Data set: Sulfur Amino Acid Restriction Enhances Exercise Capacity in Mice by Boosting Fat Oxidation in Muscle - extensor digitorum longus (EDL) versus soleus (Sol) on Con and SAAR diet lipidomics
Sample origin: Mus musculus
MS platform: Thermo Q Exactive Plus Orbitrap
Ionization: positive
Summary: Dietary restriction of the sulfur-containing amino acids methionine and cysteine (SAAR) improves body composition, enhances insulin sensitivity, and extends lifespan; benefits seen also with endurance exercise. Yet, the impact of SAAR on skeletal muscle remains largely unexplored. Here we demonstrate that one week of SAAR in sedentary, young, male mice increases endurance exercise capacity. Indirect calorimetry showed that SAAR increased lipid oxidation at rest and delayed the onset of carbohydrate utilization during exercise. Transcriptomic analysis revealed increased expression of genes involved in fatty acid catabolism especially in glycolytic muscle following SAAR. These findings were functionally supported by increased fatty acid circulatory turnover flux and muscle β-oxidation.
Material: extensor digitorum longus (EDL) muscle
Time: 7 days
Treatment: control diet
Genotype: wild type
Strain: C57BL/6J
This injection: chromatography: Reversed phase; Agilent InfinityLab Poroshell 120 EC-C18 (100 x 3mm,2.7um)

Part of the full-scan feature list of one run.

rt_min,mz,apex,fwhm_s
16.62,692.703,2.2e5,11
16.62,848.697,2.0e5,18
16.62,565.519,1.7e5,15
16.64,947.911,1.3e6,13
16.64,667.527,1.3e6,10
16.64,341.305,6.1e5,13
16.64,645.545,4.1e5,8
16.64,744.649,4.1e5,11
16.64,690.603,2.9e5,8
16.67,644.561,5.2e5,14
16.67,712.587,5.2e5,10
16.69,817.716,9.9e5,10
16.69,508.545,9.0e5,10
16.69,794.685,7.6e5,10
16.69,790.655,5.7e5,13
16.69,567.477,2.0e5,10
16.69,839.696,1.6e5,10
16.69,387.289,1.6e5,8
16.69,595.650,1.5e5,7
16.69,866.660,1.5e5,7
16.71,719.516,6.3e5,11
16.71,806.621,5.5e5,11
16.71,809.585,4.9e5,11
16.71,984.906,3.6e5,13
16.71,826.611,1.8e5,6
16.71,571.355,1.8e5,10
16.71,462.430,1.5e5,7
16.74,830.706,1.2e6,8
16.74,896.689,5.1e5,8
16.74,626.571,4.8e5,11
16.74,871.697,3.8e5,22
16.74,507.513,3.4e5,11
16.74,820.636,3.0e5,11
16.74,910.705,2.7e5,8
16.74,772.274,2.5e5,8
16.74,853.692,2.4e5,8
16.74,882.673,2.1e5,6
16.74,776.784,1.6e5,20
16.76,995.912,1.8e5,11
16.76,693.543,1.7e5,7
16.78,829.715,7.6e5,10
16.78,634.613,2.8e5,15
16.78,642.509,2.2e5,10
16.81,802.632,2.2e5,11
16.81,864.690,2.0e5,8
16.81,468.111,1.8e5,11
16.81,962.322,1.6e5,6
16.81,971.286,1.6e5,6
16.81,784.313,1.5e5,6
16.83,685.209,1.4e6,11
16.83,842.707,4.1e5,10
16.86,479.280,8.4e5,17
16.86,529.462,3.5e5,8
16.86,828.649,2.9e5,13
16.86,824.697,2.6e5,13
16.86,874.713,2.5e5,14
16.86,540.535,1.9e5,25
16.86,714.603,1.5e5,7
16.88,714.686,7.3e5,13
16.88,784.764,5.3e5,13
16.88,706.742,4.8e5,10
16.88,697.661,4.4e5,11
16.88,740.639,3.4e5,13
16.88,798.781,2.8e5,13
16.88,669.543,2.0e5,11
16.90,814.713,8.4e5,8
16.90,255.210,3.5e5,15
16.90,739.412,3.4e5,11
16.90,555.534,2.7e5,8
16.90,537.524,2.0e5,8
16.90,837.699,1.8e5,8
16.90,570.545,1.7e5,11
16.90,776.822,1.5e5,7
16.93,313.273,1.4e6,15
16.93,604.603,1.3e6,8
16.93,870.694,6.6e5,22
16.93,644.595,3.9e5,7
16.93,920.755,3.5e5,22
16.93,709.717,1.9e5,7
16.93,656.525,1.4e5,11
16.95,341.305,6.7e5,13
16.95,696.650,3.5e5,13
16.95,597.545,2.2e5,10
16.95,784.666,2.0e5,7
16.97,670.611,8.6e5,8
16.97,619.527,7.8e5,11
16.97,850.713,7.0e5,15
16.97,690.566,4.9e5,13
16.97,747.733,2.9e5,8
17.00,628.551,9.0e5,11
17.00,766.655,6.0e5,13
17.00,735.733,4.3e5,10
17.00,746.608,3.7e5,10
17.00,826.713,3.1e5,13
17.00,721.717,2.3e5,10
17.00,264.268,2.1e5,10
17.00,475.414,1.9e5,8
17.00,674.625,1.8e5,6
17.00,848.695,1.6e5,7
17.02,704.581,1.1e6,11
17.02,900.728,4.4e5,14
17.02,858.694,3.9e5,11
17.02,563.540,2.9e5,10
17.02,596.561,2.6e5,10
17.02,266.284,1.6e5,8
17.04,581.551,6.8e5,8
17.04,535.545,3.8e5,20
17.07,645.543,3.4e5,11
17.07,722.665,1.7e5,10
17.09,763.468,5.6e5,11
17.09,339.289,2.1e5,15
17.11,792.670,5.4e5,13
17.11,605.551,4.7e5,11
17.11,690.603,4.1e5,10
17.11,724.645,3.3e5,10
17.11,441.224,3.3e5,196
17.11,856.723,2.7e5,8
17.11,614.494,2.6e5,8
17.11,946.771,2.5e5,22
17.11,843.731,2.4e5,10
17.11,710.628,2.2e5,11
17.11,659.522,1.7e5,6
17.11,682.598,1.5e5,6
17.14,501.430,7.3e5,10
17.14,549.560,3.1e5,21
17.14,736.645,2.8e5,20
17.14,881.683,2.3e5,15
17.14,592.509,2.2e5,18
17.14,624.628,1.7e5,11
17.16,670.577,4.7e5,10
17.16,668.654,1.9e5,14
17.16,958.807,1.9e5,20
17.18,655.483,3.5e5,8
17.18,834.716,1.5e5,30
17.21,666.603,7.6e5,15
17.21,566.587,2.7e5,23
17.21,846.695,2.5e5,11
17.21,728.584,1.7e5,14
17.21,650.645,1.6e5,6
17.21,533.414,1.5e5,185
17.23,835.506,1.2e6,13
17.23,758.383,1.1e6,11
17.23,618.618,9.6e5,8
17.23,926.744,5.3e5,14
17.23,756.425,5.1e5,11
17.23,586.462,4.4e5,11
17.23,547.345,2.7e5,8
17.23,995.911,2.7e5,13
17.23,658.611,2.0e5,8
17.23,621.629,1.8e5,13
17.23,962.765,1.5e5,27
17.25,600.478,5.0e5,34
17.25,666.567,3.8e5,13
17.25,795.628,3.1e5,8
17.25,723.733,2.3e5,8
17.25,447.346,2.1e5,221
17.25,628.587,1.8e5,11
17.25,778.800,1.7e5,29
17.25,747.470,1.5e5,7
17.28,860.731,2.3e5,27
17.28,718.597,1.8e5,11
17.30,922.770,3.2e5,21
17.30,907.699,3.0e5,13
17.30,894.692,2.3e5,10
17.30,685.539,1.6e5,13
17.32,536.576,5.5e5,10
17.32,750.660,4.5e5,15
17.32,762.659,3.5e5,17
17.32,837.736,2.2e5,34
17.32,818.832,1.8e5,13
17.35,837.615,6.7e5,10
17.35,924.720,6.6e5,10
17.35,938.736,4.1e5,10
17.35,984.824,2.5e5,17
17.35,910.704,2.0e5,8
17.35,571.354,1.9e5,7
17.35,854.640,1.9e5,8
17.35,623.681,1.7e5,6
17.35,954.729,1.5e5,6
17.37,852.728,8.5e5,17
17.37,898.726,2.1e5,21
17.37,890.744,1.6e5,13
17.39,846.660,9.1e5,10
17.39,830.663,5.6e5,10
17.42,948.786,3.5e5,22
17.42,668.582,3.3e5,11
17.42,565.603,2.7e5,8
17.44,574.461,4.9e5,27
17.44,776.676,3.6e5,10
17.44,886.749,3.5e5,21
17.44,490.462,3.1e5,10
17.44,598.540,2.0e5,13
17.44,638.644,1.9e5,20
17.44,568.566,1.7e5,18
17.44,712.679,1.5e5,17
17.49,748.790,3.3e5,11
17.49,948.822,2.4e5,13
17.49,933.715,2.3e5,13
17.49,949.789,2.1e5,22
17.49,956.791,2.0e5,11
